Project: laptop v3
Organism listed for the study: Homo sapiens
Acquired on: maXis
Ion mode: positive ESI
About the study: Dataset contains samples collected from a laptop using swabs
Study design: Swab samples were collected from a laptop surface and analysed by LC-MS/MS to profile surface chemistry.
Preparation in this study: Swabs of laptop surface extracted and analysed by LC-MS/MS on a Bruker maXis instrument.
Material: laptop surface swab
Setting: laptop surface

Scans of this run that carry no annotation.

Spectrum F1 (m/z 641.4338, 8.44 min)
| m/z | rel. int. |
|---|---|
| 639.4356 | 100 |

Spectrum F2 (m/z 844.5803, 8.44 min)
| m/z | rel. int. |
|---|---|
| 226.9508 | 8 |
| 265.9631 | 11 |
| 401.9457 | 10 |
| 496.9409 | 8 |
| 506.3563 | 8 |
| 535.3914 | 9 |
| 677.4659 | 7 |
| 807.5428 | 9 |
| 820.2184 | 8 |
| 836.9843 | 7 |
| 841.5817 | 16 |
| 842.5637 | 18 |
| 843.0536 | 8 |
| 844.5814 | 100 |

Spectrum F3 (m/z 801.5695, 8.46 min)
| m/z | rel. int. |
|---|---|
| 165.0975 | 3 |
| 195.1019 | 3 |
| 226.9524 | 10 |
| 421.2487 | 3 |
| 546.3489 | 4 |
| 661.4725 | 3 |
| 737.4854 | 3 |
| 773.0270 | 4 |
| 777.5229 | 4 |
| 798.0284 | 4 |
| 799.5188 | 5 |
| 799.5649 | 9 |
| 800.0115 | 5 |
| 801.5681 | 100 |

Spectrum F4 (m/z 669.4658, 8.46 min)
| m/z | rel. int. |
|---|---|
| 219.2165 | 5 |
| 226.9498 | 6 |
| 313.1775 | 5 |
| 417.2201 | 7 |
| 639.4217 | 4 |
| 639.9501 | 4 |
| 640.4471 | 15 |
| 640.9460 | 14 |
| 665.9601 | 6 |
| 666.4984 | 4 |
| 667.4645 | 6 |
| 667.4773 | 11 |
| 667.9548 | 5 |
| 669.4634 | 100 |

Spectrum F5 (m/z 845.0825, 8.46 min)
| m/z | rel. int. |
|---|---|
| 326.7108 | 6 |
| 503.3078 | 7 |
| 547.3163 | 7 |
| 585.3578 | 7 |
| 586.3340 | 8 |
| 587.3538 | 10 |
| 648.4568 | 6 |
| 705.5136 | 7 |
| 841.5580 | 8 |
| 842.5643 | 10 |
| 842.5893 | 8 |
| 843.0899 | 8 |
| 843.5776 | 30 |
| 845.0797 | 100 |

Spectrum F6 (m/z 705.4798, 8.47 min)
| m/z | rel. int. |
|---|---|
| 226.9511 | 32 |
| 362.9303 | 7 |
| 365.1381 | 12 |
| 419.2386 | 9 |
| 420.2508 | 7 |
| 430.9171 | 10 |
| 640.4487 | 7 |
| 669.4635 | 11 |
| 669.9694 | 12 |
| 701.4883 | 15 |
| 702.1445 | 7 |
| 702.5079 | 12 |
| 703.5043 | 17 |
| 705.4801 | 100 |

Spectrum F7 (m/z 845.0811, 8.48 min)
| m/z | rel. int. |
|---|---|
| 226.9520 | 9 |
| 501.2814 | 7 |
| 587.3550 | 9 |
| 659.4767 | 9 |
| 777.5315 | 7 |
| 808.0706 | 8 |
| 840.5724 | 7 |
| 841.5841 | 9 |
| 842.5607 | 9 |
| 842.6061 | 12 |
| 842.6285 | 13 |
| 843.0828 | 8 |
| 843.5731 | 38 |
| 845.0787 | 100 |

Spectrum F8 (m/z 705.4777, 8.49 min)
| m/z | rel. int. |
|---|---|
| 226.9509 | 25 |
| 362.9312 | 10 |
| 365.1414 | 6 |
| 430.9137 | 6 |
| 669.4673 | 24 |
| 669.9680 | 28 |
| 670.4672 | 10 |
| 670.9613 | 7 |
| 686.4655 | 5 |
| 701.4957 | 13 |
| 702.0057 | 5 |
| 702.4948 | 18 |
| 703.5009 | 27 |
| 705.4793 | 100 |

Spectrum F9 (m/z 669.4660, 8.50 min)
| m/z | rel. int. |
|---|---|
| 158.9680 | 1 |
| 226.9521 | 1 |
| 265.9633 | 1 |
| 362.9278 | 1 |
| 401.9461 | 1 |
| 417.2234 | 2 |
| 643.4286 | 1 |
| 652.1846 | 1 |
| 653.6277 | 1 |
| 666.1949 | 1 |
| 666.4749 | 1 |
| 667.4514 | 2 |
| 667.9543 | 1 |
| 669.4658 | 100 |

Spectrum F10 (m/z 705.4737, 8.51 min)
| m/z | rel. int. |
|---|---|
| 226.9491 | 37 |
| 265.9544 | 11 |
| 362.9243 | 19 |
| 365.1403 | 14 |
| 668.4522 | 11 |
| 669.4645 | 85 |
| 669.9664 | 71 |
| 670.3278 | 9 |
| 670.4717 | 44 |
| 670.9686 | 12 |
| 701.5038 | 25 |
| 702.5016 | 25 |
| 703.5055 | 34 |
| 705.4745 | 100 |

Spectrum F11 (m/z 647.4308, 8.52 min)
| m/z | rel. int. |
|---|---|
| 129.0157 | 6 |
| 129.9865 | 10 |
| 226.9540 | 8 |
| 361.2283 | 11 |
| 389.2219 | 6 |
| 412.3661 | 7 |
| 555.3774 | 6 |
| 607.4299 | 6 |
| 643.4888 | 11 |
| 643.9886 | 7 |
| 644.4373 | 11 |
| 644.9167 | 7 |
| 645.4708 | 65 |
| 647.4363 | 100 |

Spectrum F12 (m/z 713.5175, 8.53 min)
| m/z | rel. int. |
|---|---|
| 226.9539 | 3 |
| 261.1098 | 3 |
| 345.2260 | 3 |
| 401.2479 | 3 |
| 513.3385 | 5 |
| 629.4240 | 4 |
| 669.4600 | 4 |
| 669.9639 | 3 |
| 670.4825 | 3 |
| 710.4658 | 3 |
| 710.8070 | 3 |
| 711.4699 | 4 |
| 711.5317 | 6 |
| 713.5201 | 100 |

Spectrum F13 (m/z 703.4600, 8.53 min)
| m/z | rel. int. |
|---|---|
| 226.9542 | 17 |
| 265.9621 | 6 |
| 362.9279 | 8 |
| 365.1376 | 7 |
| 417.2269 | 9 |
| 430.9156 | 8 |
| 668.4576 | 10 |
| 668.9587 | 8 |
| 669.4670 | 100 |
| 669.9692 | 76 |
| 670.4719 | 38 |
| 670.9740 | 19 |
| 700.4788 | 7 |
| 701.5017 | 21 |

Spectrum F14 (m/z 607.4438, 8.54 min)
| m/z | rel. int. |
|---|---|
| 158.9573 | 31 |
| 177.0526 | 17 |
| 226.9630 | 17 |
| 265.9579 | 31 |
| 339.3030 | 19 |
| 348.2252 | 32 |
| 365.1392 | 26 |
| 400.1304 | 18 |
| 473.3530 | 17 |
| 506.2724 | 18 |
| 525.3530 | 18 |
| 604.4769 | 19 |
| 605.4369 | 88 |
| 607.4384 | 100 |

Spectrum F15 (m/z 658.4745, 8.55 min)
| m/z | rel. int. |
|---|---|
| 115.1119 | 10 |
| 117.0887 | 8 |
| 173.1532 | 23 |
| 174.1605 | 10 |
| 231.1952 | 6 |
| 401.2304 | 100 |
| 402.2342 | 27 |
| 403.2390 | 8 |
| 654.4379 | 8 |
| 654.9431 | 11 |
| 655.4460 | 19 |
| 655.9498 | 12 |
| 656.4973 | 10 |
| 658.4724 | 33 |

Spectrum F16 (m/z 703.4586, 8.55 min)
| m/z | rel. int. |
|---|---|
| 158.9656 | 3 |
| 226.9516 | 13 |
| 362.9314 | 6 |
| 417.2270 | 7 |
| 668.4614 | 4 |
| 668.9602 | 6 |
| 669.2699 | 3 |
| 669.4651 | 100 |
| 669.9675 | 81 |
| 670.4689 | 47 |
| 670.9688 | 13 |
| 671.4720 | 5 |
| 700.4713 | 4 |
| 701.4958 | 19 |

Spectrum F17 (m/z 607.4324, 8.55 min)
| m/z | rel. int. |
|---|---|
| 129.9878 | 66 |
| 130.0046 | 34 |
| 178.0565 | 30 |
| 224.8226 | 34 |
| 227.2023 | 32 |
| 260.1495 | 33 |
| 265.9646 | 57 |
| 321.1778 | 36 |
| 348.2235 | 33 |
| 540.8523 | 32 |
| 585.4139 | 37 |
| 604.4296 | 55 |
| 604.4504 | 37 |
| 605.4357 | 100 |

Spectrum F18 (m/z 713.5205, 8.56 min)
| m/z | rel. int. |
|---|---|
| 219.0695 | 10 |
| 281.2617 | 7 |
| 361.2319 | 9 |
| 433.2888 | 7 |
| 467.9683 | 7 |
| 629.4451 | 9 |
| 640.9492 | 10 |
| 645.4651 | 11 |
| 668.9427 | 7 |
| 669.4651 | 10 |
| 669.9770 | 20 |
| 710.4887 | 7 |
| 711.5056 | 8 |
| 713.5158 | 100 |

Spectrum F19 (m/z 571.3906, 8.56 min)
| m/z | rel. int. |
|---|---|
| 158.9621 | 31 |
| 315.1522 | 31 |
| 315.1754 | 23 |
| 315.9710 | 22 |
| 319.1897 | 61 |
| 371.1671 | 25 |
| 395.3652 | 25 |
| 417.3257 | 47 |
| 505.3860 | 33 |
| 517.3383 | 22 |
| 550.6916 | 26 |
| 556.3854 | 22 |
| 569.4147 | 26 |
| 571.3883 | 100 |

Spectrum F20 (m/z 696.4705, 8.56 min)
| m/z | rel. int. |
|---|---|
| 226.9491 | 49 |
| 231.1348 | 19 |
| 381.2208 | 27 |
| 443.2807 | 20 |
| 556.3432 | 17 |
| 660.4323 | 21 |
| 661.4527 | 18 |
| 669.4677 | 33 |
| 671.4926 | 17 |
| 692.9810 | 19 |
| 693.4933 | 100 |
| 694.4277 | 19 |
| 694.5015 | 55 |
| 696.4704 | 73 |

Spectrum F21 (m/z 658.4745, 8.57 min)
| m/z | rel. int. |
|---|---|
| 173.1523 | 60 |
| 185.1334 | 33 |
| 214.1541 | 34 |
| 231.1965 | 39 |
| 371.2384 | 25 |
| 401.2290 | 100 |
| 402.2323 | 35 |
| 429.2861 | 23 |
| 654.4339 | 35 |
| 654.9450 | 93 |
| 655.4454 | 81 |
| 655.9483 | 30 |
| 656.4988 | 20 |
| 658.4709 | 43 |

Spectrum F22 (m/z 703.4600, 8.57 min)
| m/z | rel. int. |
|---|---|
| 226.9527 | 7 |
| 362.9250 | 3 |
| 365.1315 | 2 |
| 417.2208 | 3 |
| 430.9148 | 4 |
| 668.4584 | 3 |
| 669.4655 | 100 |
| 669.9670 | 78 |
| 670.4679 | 31 |
| 670.5464 | 4 |
| 670.9697 | 9 |
| 671.4732 | 4 |
| 671.9719 | 3 |
| 701.4978 | 9 |

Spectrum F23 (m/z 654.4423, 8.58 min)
| m/z | rel. int. |
|---|---|
| 115.1101 | 8 |
| 173.1511 | 17 |
| 214.1563 | 9 |
| 231.1974 | 5 |
| 272.2061 | 6 |
| 369.2641 | 7 |
| 387.2709 | 5 |
| 401.2310 | 25 |
| 429.2854 | 5 |
| 631.4460 | 6 |
| 651.5155 | 26 |
| 652.4650 | 7 |
| 652.5191 | 13 |
| 654.4407 | 100 |

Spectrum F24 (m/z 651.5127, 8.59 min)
| m/z | rel. int. |
|---|---|
| 106.0753 | 15 |
| 153.0803 | 17 |
| 158.9619 | 15 |
| 339.2554 | 30 |
| 343.2474 | 15 |
| 399.2787 | 15 |
| 583.4517 | 16 |
| 602.4243 | 16 |
| 631.4362 | 38 |
| 631.9374 | 29 |
| 647.9365 | 35 |
| 648.4561 | 22 |
| 649.4919 | 45 |
| 651.5128 | 100 |

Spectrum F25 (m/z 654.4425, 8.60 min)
| m/z | rel. int. |
|---|---|
| 173.1519 | 18 |
| 214.1541 | 6 |
| 226.9491 | 9 |
| 231.1937 | 9 |
| 241.1022 | 4 |
| 243.1759 | 4 |
| 401.2301 | 43 |
| 402.2316 | 9 |
| 543.3864 | 4 |
| 651.5135 | 15 |
| 652.4361 | 4 |
| 652.5227 | 8 |
| 652.5686 | 4 |
| 654.4426 | 100 |

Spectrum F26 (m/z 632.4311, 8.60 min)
| m/z | rel. int. |
|---|---|
| 158.9624 | 21 |
| 226.9514 | 61 |
| 227.9514 | 9 |
| 244.1516 | 13 |
| 294.9431 | 10 |
| 333.1673 | 9 |
| 347.2172 | 13 |
| 362.9249 | 22 |
| 561.4030 | 9 |
| 603.4139 | 9 |
| 610.0749 | 9 |
| 629.4812 | 19 |
| 630.4861 | 22 |
| 632.4301 | 100 |

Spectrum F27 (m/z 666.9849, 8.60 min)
| m/z | rel. int. |
|---|---|
| 185.1343 | 100 |
| 226.9513 | 76 |
| 664.5603 | 96 |
| 665.4419 | 89 |
| 666.9771 | 77 |

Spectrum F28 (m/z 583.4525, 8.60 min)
| m/z | rel. int. |
|---|---|
| 221.1908 | 12 |
| 226.9415 | 14 |
| 265.9665 | 15 |
| 280.2720 | 13 |
| 301.1402 | 18 |
| 301.1707 | 23 |
| 315.1938 | 13 |
| 319.7254 | 12 |
| 327.1944 | 20 |
| 331.1868 | 12 |
| 580.3844 | 15 |
| 581.4049 | 20 |
| 581.8941 | 19 |
| 583.4507 | 100 |

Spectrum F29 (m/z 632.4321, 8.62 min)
| m/z | rel. int. |
|---|---|
| 158.9704 | 20 |
| 226.9516 | 58 |
| 294.9413 | 17 |
| 317.1778 | 14 |
| 319.1473 | 13 |
| 345.2132 | 18 |
| 362.9307 | 25 |
| 377.2341 | 13 |
| 430.9132 | 14 |
| 628.4685 | 15 |
| 629.4464 | 24 |
| 630.4437 | 24 |
| 630.4650 | 28 |
| 632.4299 | 100 |

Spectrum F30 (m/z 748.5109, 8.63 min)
| m/z | rel. int. |
|---|---|
| 669.4647 | 71 |
| 669.9644 | 52 |
| 670.4692 | 28 |
| 678.4935 | 34 |
| 709.3820 | 24 |
| 710.3812 | 40 |
| 726.8970 | 28 |
| 744.5234 | 36 |
| 745.1771 | 50 |
| 745.5277 | 70 |
| 746.5157 | 59 |
| 746.5359 | 36 |
| 746.6181 | 26 |
| 748.5147 | 100 |

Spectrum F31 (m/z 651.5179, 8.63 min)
| m/z | rel. int. |
|---|---|
| 133.1043 | 34 |
| 158.9644 | 42 |
| 197.0960 | 39 |
| 241.1013 | 100 |
| 371.2368 | 41 |
| 602.4272 | 46 |
| 602.9152 | 43 |
| 605.0529 | 32 |
| 631.4337 | 58 |
| 631.9446 | 48 |
| 632.4563 | 50 |
| 648.4526 | 57 |
| 649.4788 | 79 |
| 651.5160 | 50 |

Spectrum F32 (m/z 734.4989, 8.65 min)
| m/z | rel. int. |
|---|---|
| 158.9655 | 15 |
| 226.9530 | 22 |
| 259.0345 | 10 |
| 525.5479 | 10 |
| 666.4965 | 10 |
| 669.4636 | 15 |
| 669.9638 | 28 |
| 670.4747 | 12 |
| 676.0278 | 11 |
| 730.4882 | 13 |
| 731.5427 | 20 |
| 732.4863 | 13 |
| 732.5396 | 13 |
| 734.4976 | 100 |

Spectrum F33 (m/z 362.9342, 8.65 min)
| m/z | rel. int. |
|---|---|
| 62.0816 | 30 |
| 158.9638 | 100 |
| 159.9715 | 38 |
| 160.9716 | 31 |
| 209.1306 | 37 |
| 215.0907 | 28 |
| 226.2500 | 35 |
| 226.9518 | 58 |
| 242.1329 | 32 |
| 244.0974 | 31 |
| 252.1138 | 34 |
| 304.0565 | 30 |
| 361.2397 | 32 |
| 361.2842 | 32 |

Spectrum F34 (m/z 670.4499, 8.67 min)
| m/z | rel. int. |
|---|---|
| 668.4548 | 100 |

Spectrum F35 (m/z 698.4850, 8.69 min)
| m/z | rel. int. |
|---|---|
| 226.9503 | 14 |
| 272.7029 | 5 |
| 275.1615 | 5 |
| 417.2276 | 8 |
| 418.2296 | 6 |
| 430.9128 | 8 |
| 431.9058 | 5 |
| 629.4453 | 5 |
| 669.4634 | 28 |
| 670.0115 | 6 |
| 695.4477 | 5 |
| 696.4605 | 8 |
| 696.9729 | 6 |
| 698.4873 | 100 |

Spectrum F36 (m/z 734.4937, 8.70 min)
| m/z | rel. int. |
|---|---|
| 158.9674 | 8 |
| 226.9509 | 14 |
| 353.1577 | 9 |
| 391.9103 | 8 |
| 669.4681 | 13 |
| 669.9585 | 8 |
| 670.4624 | 9 |
| 698.4879 | 18 |
| 698.9928 | 16 |
| 699.4901 | 8 |
| 731.4895 | 11 |
| 731.5360 | 22 |
| 732.5083 | 16 |
| 734.4959 | 100 |

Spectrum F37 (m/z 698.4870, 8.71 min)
| m/z | rel. int. |
|---|---|
| 158.9621 | 3 |
| 226.9510 | 7 |
| 417.2203 | 4 |
| 662.4543 | 3 |
| 669.4622 | 6 |
| 669.9723 | 3 |
| 672.7767 | 3 |
| 673.1279 | 3 |
| 689.7823 | 2 |
| 695.9745 | 4 |
| 696.4632 | 3 |
| 696.5127 | 2 |
| 696.6357 | 3 |
| 698.4844 | 100 |

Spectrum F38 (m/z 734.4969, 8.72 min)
| m/z | rel. int. |
|---|---|
| 226.9556 | 20 |
| 427.2940 | 9 |
| 430.9084 | 13 |
| 682.7913 | 9 |
| 697.4639 | 11 |
| 697.9921 | 14 |
| 698.4851 | 62 |
| 698.9861 | 40 |
| 699.4912 | 25 |
| 730.5364 | 13 |
| 731.5068 | 14 |
| 732.5267 | 11 |
| 732.5613 | 15 |
| 734.4991 | 100 |

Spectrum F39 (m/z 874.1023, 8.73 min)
| m/z | rel. int. |
|---|---|
| 226.9493 | 52 |
| 430.9149 | 23 |
| 605.8990 | 14 |
| 764.1825 | 12 |
| 764.5554 | 21 |
| 836.5495 | 23 |
| 837.5416 | 17 |
| 837.5782 | 11 |
| 838.0751 | 14 |
| 870.6077 | 17 |
| 870.8918 | 12 |
| 871.5580 | 22 |
| 871.6223 | 30 |
| 874.1012 | 100 |

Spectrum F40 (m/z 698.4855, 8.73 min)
| m/z | rel. int. |
|---|---|
| 226.9497 | 4 |
| 362.9260 | 2 |
| 417.2209 | 3 |
| 669.4654 | 1 |
| 669.9665 | 1 |
| 672.4327 | 1 |
| 672.7796 | 1 |
| 673.7798 | 1 |
| 691.0445 | 1 |
| 695.5010 | 1 |
| 695.5259 | 2 |
| 695.7274 | 1 |
| 696.4650 | 1 |
| 698.4871 | 100 |

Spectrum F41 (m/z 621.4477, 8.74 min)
| m/z | rel. int. |
|---|---|
| 147.1189 | 4 |
| 209.0755 | 5 |
| 211.0925 | 12 |
| 213.0072 | 4 |
| 216.9227 | 4 |
| 404.3046 | 4 |
| 411.3577 | 4 |
| 433.3460 | 7 |
| 434.3372 | 4 |
| 434.3622 | 5 |
| 531.3936 | 4 |
| 618.0330 | 5 |
| 619.4487 | 13 |
| 621.4473 | 100 |

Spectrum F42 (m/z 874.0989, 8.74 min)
| m/z | rel. int. |
|---|---|
| 226.9501 | 26 |
| 265.9624 | 16 |
| 362.9167 | 9 |
| 430.9179 | 14 |
| 471.3155 | 9 |
| 527.3948 | 8 |
| 643.4313 | 16 |
| 764.5620 | 12 |
| 837.5635 | 9 |
| 870.6239 | 9 |
| 871.0607 | 11 |
| 871.6139 | 22 |
| 871.6761 | 13 |
| 874.1027 | 100 |

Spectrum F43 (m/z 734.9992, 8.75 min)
| m/z | rel. int. |
|---|---|
| 697.4727 | 12 |
| 697.9426 | 11 |
| 698.4818 | 100 |
| 698.9860 | 76 |
| 699.4879 | 55 |
| 699.9874 | 31 |
| 730.8674 | 9 |
| 731.4852 | 10 |
| 731.5557 | 18 |
| 732.1528 | 9 |
| 732.4685 | 10 |
| 732.5223 | 16 |
| 733.4227 | 11 |
| 734.9998 | 75 |

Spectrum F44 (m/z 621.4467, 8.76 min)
| m/z | rel. int. |
|---|---|
| 125.0613 | 4 |
| 211.0900 | 5 |
| 243.2004 | 4 |
| 292.1454 | 4 |
| 311.3032 | 4 |
| 321.1191 | 4 |
| 333.1966 | 4 |
| 363.2165 | 5 |
| 433.3377 | 7 |
| 564.1723 | 5 |
| 618.4304 | 6 |
| 618.4789 | 6 |
| 619.4415 | 20 |
| 621.4467 | 100 |

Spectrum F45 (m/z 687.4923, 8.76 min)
| m/z | rel. int. |
|---|---|
| 117.0902 | 18 |
| 173.1506 | 41 |
| 231.1940 | 26 |
| 271.9131 | 21 |
| 272.2015 | 24 |
| 401.2316 | 25 |
| 429.2864 | 21 |
| 683.4622 | 56 |
| 683.9612 | 100 |
| 684.4664 | 51 |
| 684.9573 | 30 |
| 685.4395 | 76 |
| 685.5077 | 86 |
| 687.5003 | 51 |

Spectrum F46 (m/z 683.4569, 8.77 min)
| m/z | rel. int. |
|---|---|
| 115.1146 | 4 |
| 173.1531 | 5 |
| 214.1525 | 4 |
| 233.1092 | 9 |
| 271.9186 | 7 |
| 321.2438 | 4 |
| 401.2287 | 11 |
| 660.9623 | 8 |
| 663.4678 | 5 |
| 680.5175 | 7 |
| 680.5673 | 5 |
| 680.9908 | 7 |
| 681.4924 | 7 |
| 683.4617 | 100 |

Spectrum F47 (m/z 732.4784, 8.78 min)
| m/z | rel. int. |
|---|---|
| 226.9507 | 5 |
| 643.4205 | 4 |
| 697.4822 | 7 |
| 697.9797 | 5 |
| 698.4847 | 100 |
| 698.9854 | 78 |
| 699.0680 | 4 |
| 699.4866 | 50 |
| 699.9875 | 11 |
| 700.4886 | 7 |
| 701.0002 | 4 |
| 729.5274 | 9 |
| 730.5074 | 6 |
| 730.7987 | 4 |

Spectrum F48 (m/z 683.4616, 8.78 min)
| m/z | rel. int. |
|---|---|
| 214.1561 | 6 |
| 231.1901 | 3 |
| 267.1235 | 6 |
| 268.1344 | 3 |
| 401.2263 | 12 |
| 427.3220 | 4 |
| 445.3232 | 5 |
| 619.4719 | 4 |
| 655.9253 | 4 |
| 660.4587 | 3 |
| 679.5399 | 4 |
| 680.4839 | 4 |
| 681.4609 | 3 |
| 683.4634 | 100 |

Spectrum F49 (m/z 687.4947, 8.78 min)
| m/z | rel. int. |
|---|---|
| 115.1091 | 18 |
| 164.9219 | 18 |
| 173.1505 | 65 |
| 231.1961 | 16 |
| 401.2295 | 29 |
| 619.4335 | 18 |
| 620.5219 | 17 |
| 683.4603 | 30 |
| 683.9615 | 100 |
| 684.4691 | 82 |
| 684.9688 | 53 |
| 685.4384 | 74 |
| 685.5009 | 63 |
| 687.4984 | 28 |

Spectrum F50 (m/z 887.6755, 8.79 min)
| m/z | rel. int. |
|---|---|
| 108.0772 | 3 |
| 164.9236 | 6 |
| 226.9491 | 8 |
| 603.3372 | 4 |
| 613.4066 | 4 |
| 629.4201 | 5 |
| 631.4035 | 5 |
| 633.4368 | 4 |
| 648.4094 | 4 |
| 884.5821 | 4 |
| 885.6181 | 5 |
| 885.6353 | 8 |
| 886.0504 | 4 |
| 887.6745 | 100 |

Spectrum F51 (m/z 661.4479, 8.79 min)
| m/z | rel. int. |
|---|---|
| 209.0753 | 11 |
| 226.9552 | 7 |
| 401.2293 | 7 |
| 402.2338 | 16 |
| 403.2410 | 11 |
| 634.5892 | 6 |
| 657.4686 | 11 |
| 657.7553 | 7 |
| 658.4725 | 15 |
| 659.1173 | 7 |
| 659.3965 | 7 |
| 659.4799 | 31 |
| 659.7812 | 10 |
| 661.4477 | 100 |

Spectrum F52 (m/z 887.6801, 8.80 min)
| m/z | rel. int. |
|---|---|
| 158.9645 | 2 |
| 218.0698 | 1 |
| 226.9521 | 2 |
| 232.9128 | 1 |
| 417.1803 | 1 |
| 629.4036 | 2 |
| 631.4249 | 4 |
| 632.4150 | 1 |
| 701.4578 | 2 |
| 776.5564 | 1 |
| 819.5955 | 1 |
| 884.6541 | 2 |
| 885.6266 | 2 |
| 887.6801 | 100 |

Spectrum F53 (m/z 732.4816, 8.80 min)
| m/z | rel. int. |
|---|---|
| 226.9501 | 4 |
| 362.9173 | 3 |
| 430.9097 | 2 |
| 690.4570 | 3 |
| 697.4878 | 4 |
| 697.9836 | 4 |
| 698.4868 | 100 |
| 698.9897 | 87 |
| 699.4914 | 33 |
| 699.9906 | 18 |
| 700.4924 | 6 |
| 729.5220 | 6 |
| 730.4808 | 3 |
| 730.5217 | 3 |

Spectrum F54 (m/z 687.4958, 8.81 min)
| m/z | rel. int. |
|---|---|
| 115.1119 | 16 |
| 173.1538 | 32 |
| 185.1332 | 22 |
| 214.1566 | 46 |
| 231.1974 | 20 |
| 313.2005 | 23 |
| 401.2332 | 46 |
| 601.4155 | 21 |
| 683.4622 | 57 |
| 683.9642 | 100 |
| 684.4648 | 72 |
| 684.9680 | 29 |
| 685.4430 | 23 |
| 685.5055 | 43 |

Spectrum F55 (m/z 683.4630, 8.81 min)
| m/z | rel. int. |
|---|---|
| 117.0913 | 4 |
| 164.9170 | 4 |
| 173.1555 | 9 |
| 271.9173 | 6 |
| 289.2318 | 4 |
| 385.2509 | 4 |
| 401.2281 | 9 |
| 403.2351 | 6 |
| 403.2639 | 4 |
| 429.2682 | 4 |
| 487.3307 | 5 |
| 680.4744 | 5 |
| 681.4570 | 4 |
| 683.4639 | 100 |

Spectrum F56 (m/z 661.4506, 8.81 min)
| m/z | rel. int. |
|---|---|
| 158.9631 | 7 |
| 246.1410 | 7 |
| 249.9159 | 7 |
| 342.7100 | 7 |
| 345.1440 | 7 |
| 365.1322 | 10 |
| 375.2131 | 11 |
| 377.2262 | 9 |
| 402.2323 | 8 |
| 403.2509 | 13 |
| 658.4722 | 14 |
| 658.5716 | 9 |
| 659.4782 | 29 |
| 661.4531 | 100 |

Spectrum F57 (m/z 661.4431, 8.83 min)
| m/z | rel. int. |
|---|---|
| 164.9216 | 13 |
| 226.9496 | 9 |
| 242.1511 | 7 |
| 377.2258 | 13 |
| 403.2489 | 10 |
| 417.2539 | 8 |
| 494.4388 | 9 |
| 525.4104 | 9 |
| 581.4021 | 7 |
| 594.1731 | 8 |
| 658.4839 | 11 |
| 659.4844 | 42 |
| 659.9069 | 7 |
| 661.4526 | 100 |

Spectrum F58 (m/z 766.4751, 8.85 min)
| m/z | rel. int. |
|---|---|
| 226.9506 | 21 |
| 430.9206 | 26 |
| 498.9161 | 14 |
| 697.4671 | 12 |
| 698.4858 | 100 |
| 698.9899 | 60 |
| 699.4832 | 35 |
| 699.9999 | 23 |
| 747.4059 | 12 |
| 763.5177 | 47 |
| 763.8528 | 12 |
| 764.0163 | 48 |
| 764.1987 | 14 |
| 764.5173 | 25 |

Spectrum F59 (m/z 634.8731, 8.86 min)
| m/z | rel. int. |
|---|---|
| 158.9646 | 34 |
| 218.9115 | 10 |
| 226.9509 | 100 |
| 269.2595 | 10 |
| 294.9379 | 12 |
| 362.9253 | 32 |
| 430.9130 | 13 |
| 533.3350 | 17 |
| 610.7732 | 11 |
| 615.0662 | 16 |
| 631.4212 | 16 |
| 631.4704 | 18 |
| 632.4426 | 11 |
| 632.5046 | 14 |

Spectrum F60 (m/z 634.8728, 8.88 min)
| m/z | rel. int. |
|---|---|
| 158.9621 | 31 |
| 226.9526 | 100 |
| 227.0290 | 9 |
| 261.2257 | 9 |
| 343.9527 | 10 |
| 362.9256 | 20 |
| 498.8904 | 10 |
| 582.6472 | 10 |
| 590.7440 | 10 |
| 609.4199 | 10 |
| 632.4888 | 18 |
| 632.5379 | 15 |
| 632.7473 | 15 |
| 632.9760 | 10 |

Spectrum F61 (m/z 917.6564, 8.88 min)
| m/z | rel. int. |
|---|---|
| 226.9566 | 36 |
| 244.1522 | 15 |
| 265.9599 | 41 |
| 270.9841 | 17 |
| 365.1433 | 22 |
| 430.9131 | 29 |
| 620.9364 | 24 |
| 634.8535 | 17 |
| 881.5350 | 16 |
| 913.6565 | 24 |
| 914.6565 | 40 |
| 915.6123 | 50 |
| 915.6666 | 25 |
| 917.6454 | 100 |

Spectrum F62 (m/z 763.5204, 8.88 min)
| m/z | rel. int. |
|---|---|
| 226.9532 | 21 |
| 265.9684 | 21 |
| 330.2366 | 11 |
| 430.9124 | 12 |
| 698.4879 | 61 |
| 698.9854 | 100 |
| 699.4895 | 18 |
| 727.4905 | 14 |
| 728.4936 | 17 |
| 759.0497 | 14 |
| 759.5090 | 15 |
| 759.5455 | 27 |
| 761.5353 | 48 |
| 763.5200 | 75 |

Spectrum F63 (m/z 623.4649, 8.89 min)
| m/z | rel. int. |
|---|---|
| 181.0840 | 9 |
| 202.1731 | 9 |
| 211.0945 | 100 |
| 212.0995 | 12 |
| 213.1624 | 12 |
| 217.0859 | 9 |
| 253.2048 | 9 |
| 256.1721 | 10 |
| 379.0436 | 10 |
| 395.3722 | 28 |
| 620.4571 | 12 |
| 620.5012 | 15 |
| 621.4850 | 12 |
| 623.4722 | 57 |

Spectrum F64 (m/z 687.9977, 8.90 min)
| m/z | rel. int. |
|---|---|
| 117.0855 | 35 |
| 173.1531 | 92 |
| 185.1357 | 37 |
| 226.9549 | 47 |
| 231.1953 | 64 |
| 243.1760 | 34 |
| 362.9310 | 34 |
| 401.2236 | 46 |
| 403.2411 | 36 |
| 685.4398 | 52 |
| 685.5002 | 55 |
| 686.0152 | 48 |
| 686.1470 | 100 |
| 686.4799 | 77 |

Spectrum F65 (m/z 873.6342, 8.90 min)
| m/z | rel. int. |
|---|---|
| 158.9645 | 9 |
| 197.9729 | 8 |
| 226.9577 | 15 |
| 265.9599 | 14 |
| 362.9255 | 12 |
| 496.8799 | 8 |
| 539.3650 | 8 |
| 616.4990 | 8 |
| 645.4365 | 10 |
| 735.5173 | 8 |
| 841.5602 | 8 |
| 870.6262 | 14 |
| 871.6235 | 14 |
| 873.6258 | 100 |

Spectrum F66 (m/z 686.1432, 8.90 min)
| m/z | rel. int. |
|---|---|
| 115.1115 | 33 |
| 173.1533 | 100 |
| 185.1351 | 54 |
| 226.9497 | 39 |
| 265.9603 | 41 |
| 371.2434 | 37 |
| 401.2307 | 47 |
| 429.2642 | 40 |
| 485.3515 | 38 |
| 683.4726 | 89 |
| 683.9661 | 43 |
| 684.4688 | 42 |
| 684.5017 | 53 |
| 686.1456 | 79 |

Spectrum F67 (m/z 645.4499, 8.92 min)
| m/z | rel. int. |
|---|---|
| 129.9867 | 25 |
| 164.9217 | 41 |
| 226.9527 | 22 |
| 233.0781 | 100 |
| 243.1247 | 22 |
| 345.2003 | 35 |
| 361.2308 | 60 |
| 377.8910 | 23 |
| 389.2295 | 22 |
| 390.2345 | 33 |
| 521.9904 | 23 |
| 623.4213 | 22 |
| 642.9517 | 37 |
| 643.4562 | 52 |

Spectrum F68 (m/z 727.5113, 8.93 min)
| m/z | rel. int. |
|---|---|
| 475.2951 | 10 |
| 528.5179 | 12 |
| 546.5148 | 10 |
| 645.4459 | 10 |
| 685.4338 | 13 |
| 698.4890 | 100 |
| 698.9868 | 30 |
| 705.5083 | 9 |
| 705.8275 | 14 |
| 723.5501 | 14 |
| 724.8289 | 15 |
| 725.1702 | 10 |
| 725.4990 | 26 |
| 727.5059 | 95 |

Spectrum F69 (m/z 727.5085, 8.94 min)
| m/z | rel. int. |
|---|---|
| 250.2542 | 10 |
| 262.2544 | 17 |
| 546.5229 | 18 |
| 594.4543 | 9 |
| 645.4373 | 12 |
| 646.4721 | 10 |
| 698.4856 | 50 |
| 698.9867 | 16 |
| 724.8350 | 16 |
| 725.1705 | 17 |
| 725.5120 | 16 |
| 725.5704 | 15 |
| 725.8394 | 10 |
| 727.5049 | 100 |

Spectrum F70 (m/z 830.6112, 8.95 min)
| m/z | rel. int. |
|---|---|
| 129.9867 | 11 |
| 226.9558 | 26 |
| 265.9568 | 12 |
| 309.2074 | 9 |
| 321.2177 | 9 |
| 362.9351 | 17 |
| 614.3436 | 10 |
| 629.4836 | 10 |
| 720.4146 | 10 |
| 778.2407 | 10 |
| 827.5930 | 19 |
| 828.5398 | 11 |
| 828.5906 | 16 |
| 830.6110 | 100 |

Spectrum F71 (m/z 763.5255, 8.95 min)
| m/z | rel. int. |
|---|---|
| 226.9531 | 13 |
| 422.8964 | 12 |
| 491.0905 | 11 |
| 699.4879 | 13 |
| 727.0053 | 21 |
| 727.5012 | 25 |
| 728.0099 | 19 |
| 728.5110 | 15 |
| 737.4390 | 12 |
| 759.5921 | 12 |
| 760.5630 | 14 |
| 761.0631 | 12 |
| 761.5539 | 28 |
| 763.5161 | 100 |

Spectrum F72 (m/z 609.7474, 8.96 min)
| m/z | rel. int. |
|---|---|
| 198.9824 | 34 |
| 267.9666 | 29 |
| 313.2066 | 37 |
| 336.9276 | 54 |
| 443.9841 | 29 |
| 447.2836 | 31 |
| 467.3672 | 32 |
| 474.7994 | 37 |
| 475.1418 | 31 |
| 586.0649 | 29 |
| 606.9677 | 32 |
| 607.3583 | 30 |
| 607.4772 | 100 |
| 609.7469 | 59 |

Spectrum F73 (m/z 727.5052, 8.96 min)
| m/z | rel. int. |
|---|---|
| 262.2530 | 8 |
| 473.2867 | 4 |
| 593.4564 | 7 |
| 685.4288 | 6 |
| 698.4846 | 15 |
| 698.9922 | 8 |
| 723.5753 | 4 |
| 724.6642 | 4 |
| 724.8361 | 6 |
| 725.0032 | 5 |
| 725.1741 | 8 |
| 725.4948 | 5 |
| 725.9611 | 5 |
| 727.5055 | 100 |

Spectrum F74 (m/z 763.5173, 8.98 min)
| m/z | rel. int. |
|---|---|
| 226.9518 | 33 |
| 265.9608 | 11 |
| 352.8945 | 10 |
| 593.4662 | 12 |
| 648.2845 | 11 |
| 727.5040 | 40 |
| 728.0030 | 46 |
| 728.5073 | 22 |
| 759.5443 | 18 |
| 760.4871 | 14 |
| 760.5355 | 13 |
| 760.5735 | 20 |
| 761.5564 | 43 |
| 763.5173 | 100 |

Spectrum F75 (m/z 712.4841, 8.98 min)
| m/z | rel. int. |
|---|---|
| 158.9588 | 9 |
| 265.9606 | 9 |
| 427.2419 | 12 |
| 631.4739 | 9 |
| 645.4702 | 10 |
| 647.5516 | 9 |
| 686.4800 | 10 |
| 691.7828 | 10 |
| 692.1339 | 15 |
| 692.4603 | 9 |
| 709.5060 | 12 |
| 710.5176 | 13 |
| 710.9796 | 14 |
| 712.4844 | 100 |

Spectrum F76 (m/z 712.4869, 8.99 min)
| m/z | rel. int. |
|---|---|
| 158.9686 | 17 |
| 226.9549 | 11 |
| 265.9604 | 10 |
| 429.2741 | 11 |
| 430.2552 | 12 |
| 557.8403 | 9 |
| 686.1375 | 18 |
| 686.4780 | 12 |
| 691.4666 | 13 |
| 692.1385 | 20 |
| 692.4641 | 13 |
| 709.5349 | 14 |
| 710.4771 | 10 |
| 712.4831 | 100 |

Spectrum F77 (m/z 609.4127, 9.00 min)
| m/z | rel. int. |
|---|---|
| 90.9785 | 20 |
| 205.0842 | 12 |
| 253.0968 | 13 |
| 265.9646 | 19 |
| 303.1973 | 14 |
| 357.2325 | 14 |
| 575.4059 | 12 |
| 583.8415 | 12 |
| 590.0708 | 12 |
| 605.9183 | 12 |
| 606.4402 | 14 |
| 606.6136 | 14 |
| 607.4750 | 24 |
| 609.4124 | 100 |

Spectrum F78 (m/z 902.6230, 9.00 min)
| m/z | rel. int. |
|---|---|
| 226.9477 | 36 |
| 265.9583 | 21 |
| 294.9365 | 17 |
| 362.9279 | 40 |
| 430.9126 | 44 |
| 498.9012 | 21 |
| 512.0013 | 18 |
| 566.8783 | 20 |
| 702.8666 | 33 |
| 866.4946 | 16 |
| 899.6166 | 37 |
| 899.7901 | 20 |
| 900.6262 | 42 |
| 902.6232 | 100 |

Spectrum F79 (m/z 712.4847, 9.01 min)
| m/z | rel. int. |
|---|---|
| 214.1525 | 11 |
| 231.1954 | 9 |
| 265.9622 | 20 |
| 304.9707 | 11 |
| 429.2762 | 9 |
| 561.4048 | 8 |
| 686.4837 | 12 |
| 689.4772 | 9 |
| 691.7946 | 14 |
| 692.1232 | 10 |
| 692.4646 | 11 |
| 709.5353 | 8 |
| 710.5214 | 13 |
| 712.4850 | 100 |

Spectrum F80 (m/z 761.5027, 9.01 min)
| m/z | rel. int. |
|---|---|
| 226.9508 | 26 |
| 265.9614 | 24 |
| 352.8985 | 11 |
| 726.4980 | 15 |
| 726.9893 | 12 |
| 727.0250 | 18 |
| 727.5071 | 100 |
| 728.0097 | 93 |
| 728.5051 | 56 |
| 729.0187 | 25 |
| 758.5307 | 23 |
| 758.9830 | 15 |
| 759.4903 | 19 |
| 759.5518 | 20 |

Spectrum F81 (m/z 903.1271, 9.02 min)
| m/z | rel. int. |
|---|---|
| 226.9513 | 17 |
| 265.9651 | 18 |
| 362.9291 | 46 |
| 430.9109 | 36 |
| 501.3526 | 17 |
| 566.8791 | 21 |
| 634.8603 | 17 |
| 702.8637 | 19 |
| 899.5699 | 21 |
| 899.6363 | 33 |
| 899.7075 | 17 |
| 900.6193 | 22 |
| 900.7546 | 18 |
| 903.1277 | 100 |

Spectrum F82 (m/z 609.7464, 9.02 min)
| m/z | rel. int. |
|---|---|
| 94.0599 | 13 |
| 200.9551 | 11 |
| 203.0705 | 11 |
| 255.2309 | 12 |
| 267.2242 | 11 |
| 269.1619 | 12 |
| 283.2661 | 15 |
| 553.4293 | 12 |
| 576.9093 | 12 |
| 577.3727 | 11 |
| 585.0432 | 12 |
| 607.4292 | 11 |
| 607.4777 | 13 |
| 609.7451 | 100 |

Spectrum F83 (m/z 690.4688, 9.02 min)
| m/z | rel. int. |
|---|---|
| 226.9480 | 17 |
| 265.9597 | 8 |
| 330.2419 | 8 |
| 379.2338 | 8 |
| 387.2127 | 8 |
| 619.4865 | 8 |
| 670.7798 | 8 |
| 686.4973 | 13 |
| 686.8136 | 14 |
| 687.5189 | 11 |
| 687.9990 | 13 |
| 688.4705 | 20 |
| 688.5159 | 17 |
| 690.4705 | 100 |

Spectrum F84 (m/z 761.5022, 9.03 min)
| m/z | rel. int. |
|---|---|
| 226.9519 | 9 |
| 725.0002 | 4 |
| 726.5002 | 9 |
| 726.9961 | 5 |
| 727.3511 | 5 |
| 727.5060 | 100 |
| 728.0098 | 68 |
| 728.5099 | 34 |
| 729.0083 | 8 |
| 739.5128 | 4 |
| 757.5875 | 4 |
| 758.5408 | 4 |
| 758.9887 | 4 |
| 759.5814 | 6 |

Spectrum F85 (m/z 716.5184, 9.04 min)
| m/z | rel. int. |
|---|---|
| 115.1124 | 23 |
| 173.1499 | 32 |
| 214.1488 | 16 |
| 226.9521 | 37 |
| 231.1984 | 26 |
| 692.8040 | 16 |
| 712.4819 | 82 |
| 712.9855 | 100 |
| 713.4963 | 87 |
| 713.9887 | 28 |
| 714.5165 | 53 |
| 714.5318 | 27 |
| 714.9825 | 15 |
| 716.5242 | 17 |

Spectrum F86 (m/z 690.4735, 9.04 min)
| m/z | rel. int. |
|---|---|
| 129.9888 | 11 |
| 226.9477 | 9 |
| 265.9606 | 11 |
| 361.2317 | 12 |
| 377.2314 | 12 |
| 686.4716 | 13 |
| 686.8142 | 14 |
| 687.4512 | 15 |
| 687.4910 | 15 |
| 687.5250 | 18 |
| 687.8318 | 12 |
| 688.1234 | 11 |
| 688.4692 | 11 |
| 690.4714 | 100 |

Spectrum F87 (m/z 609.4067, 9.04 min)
| m/z | rel. int. |
|---|---|
| 147.0638 | 7 |
| 226.9514 | 9 |
| 244.1517 | 7 |
| 265.9575 | 10 |
| 413.2837 | 6 |
| 563.3447 | 6 |
| 565.0309 | 6 |
| 584.7071 | 7 |
| 585.0967 | 6 |
| 585.4238 | 6 |
| 586.4009 | 6 |
| 593.1571 | 6 |
| 607.4620 | 20 |
| 609.4106 | 100 |

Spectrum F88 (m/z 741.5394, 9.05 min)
| m/z | rel. int. |
|---|---|
| 193.1405 | 9 |
| 221.9724 | 11 |
| 226.9498 | 18 |
| 265.9639 | 31 |
| 362.9377 | 12 |
| 372.9471 | 9 |
| 401.9352 | 11 |
| 485.2929 | 10 |
| 486.2833 | 9 |
| 486.2964 | 16 |
| 712.4949 | 15 |
| 738.5198 | 11 |
| 739.5059 | 16 |
| 741.5430 | 100 |

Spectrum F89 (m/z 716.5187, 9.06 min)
| m/z | rel. int. |
|---|---|
| 115.1118 | 54 |
| 173.1520 | 95 |
| 226.9514 | 33 |
| 397.2815 | 31 |
| 445.3207 | 37 |
| 692.1293 | 40 |
| 712.4820 | 80 |
| 712.9852 | 63 |
| 713.4923 | 100 |
| 713.9893 | 97 |
| 714.5008 | 41 |
| 714.5338 | 63 |
| 714.9537 | 29 |
| 716.5146 | 46 |

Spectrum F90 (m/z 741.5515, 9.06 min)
| m/z | rel. int. |
|---|---|
| 70.8797 | 10 |
| 129.9861 | 14 |
| 163.1670 | 10 |
| 226.9517 | 30 |
| 265.9647 | 12 |
| 443.2514 | 13 |
| 485.2879 | 51 |
| 486.2919 | 15 |
| 487.3092 | 11 |
| 706.4972 | 12 |
| 718.6708 | 11 |
| 739.1793 | 13 |
| 739.5132 | 10 |
| 741.5472 | 100 |

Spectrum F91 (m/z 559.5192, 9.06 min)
| m/z | rel. int. |
|---|---|
| 158.9622 | 17 |
| 226.9497 | 18 |
| 227.9619 | 17 |
| 233.1145 | 67 |
| 234.1127 | 17 |
| 245.0418 | 17 |
| 249.9093 | 19 |
| 273.1487 | 19 |
| 277.1830 | 20 |
| 345.7661 | 19 |
| 458.3492 | 17 |
| 556.7081 | 19 |
| 557.4197 | 17 |
| 559.5161 | 100 |
